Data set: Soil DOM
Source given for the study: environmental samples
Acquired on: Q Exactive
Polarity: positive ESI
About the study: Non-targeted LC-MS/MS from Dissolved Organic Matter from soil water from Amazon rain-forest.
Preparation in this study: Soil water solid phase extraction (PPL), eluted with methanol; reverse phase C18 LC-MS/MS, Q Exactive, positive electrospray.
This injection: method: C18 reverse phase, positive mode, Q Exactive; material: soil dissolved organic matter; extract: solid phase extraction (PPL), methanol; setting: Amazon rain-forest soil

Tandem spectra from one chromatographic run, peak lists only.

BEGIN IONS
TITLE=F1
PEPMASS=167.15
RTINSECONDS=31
167.154 39
143.996 7
138.991 2
125.986 3
120.980 15
102.970 26
84.959 100
END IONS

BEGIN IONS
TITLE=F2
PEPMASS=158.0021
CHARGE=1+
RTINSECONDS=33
158.002 3
148.018 2
134.972 2
129.978 3
125.002 100
111.968 8
106.991 56
97.007 44
88.952 3
78.997 11
END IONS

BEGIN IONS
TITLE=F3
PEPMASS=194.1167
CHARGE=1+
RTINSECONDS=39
194.116 100
176.106 4
176.069 3
162.091 3
148.111 3
148.075 3
136.075 1
135.043 26
134.096 2
107.049 1
END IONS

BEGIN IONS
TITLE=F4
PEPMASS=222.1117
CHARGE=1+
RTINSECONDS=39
222.112 100
204.137 2
204.100 6
178.121 2
176.106 3
163.075 6
163.038 2
162.090 3
138.054 2
91.054 4
END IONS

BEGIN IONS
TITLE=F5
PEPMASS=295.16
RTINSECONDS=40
277.189 59
277.156 4
277.117 4
263.174 100
245.164 12
219.148 7
144.101 2
114.091 4
112.075 3
96.080 5
END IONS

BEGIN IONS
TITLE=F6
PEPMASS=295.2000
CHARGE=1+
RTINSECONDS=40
295.199 100
277.189 21
277.156 1
277.118 1
263.174 36
245.164 4
219.148 2
114.092 2
112.077 1
96.082 2
END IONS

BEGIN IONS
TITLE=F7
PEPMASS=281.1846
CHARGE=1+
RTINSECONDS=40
281.184 100
263.174 42
263.140 4
263.102 3
245.164 3
219.149 2
150.054 2
98.096 2
96.080 2
84.081 2
END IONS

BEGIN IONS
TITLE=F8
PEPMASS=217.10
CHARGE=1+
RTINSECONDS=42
217.103 100
211.900 9
193.889 73
175.879 16
170.948 3
152.938 14
151.937 2
134.927 2
134.852 27
128.950 3
END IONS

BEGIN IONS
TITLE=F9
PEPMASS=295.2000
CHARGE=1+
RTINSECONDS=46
295.200 100
277.190 23
277.154 5
277.117 5
263.174 37
250.070 2
245.164 4
126.055 3
100.075 1
96.080 2
END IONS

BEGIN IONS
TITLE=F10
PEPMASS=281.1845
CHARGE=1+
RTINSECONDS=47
281.185 100
263.174 39
245.163 4
219.148 4
218.102 6
204.086 4
186.075 5
168.065 4
138.054 4
126.054 8
END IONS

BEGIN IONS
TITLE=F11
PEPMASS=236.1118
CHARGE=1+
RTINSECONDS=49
218.100 8
186.075 7
168.065 18
159.065 100
144.065 11
140.070 10
138.054 26
126.054 20
111.044 23
84.044 9
END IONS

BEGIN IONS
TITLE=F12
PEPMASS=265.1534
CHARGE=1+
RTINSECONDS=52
265.153 100
221.164 3
196.096 3
166.085 2
152.106 2
134.096 2
120.080 1
100.075 18
98.096 1
84.081 12
END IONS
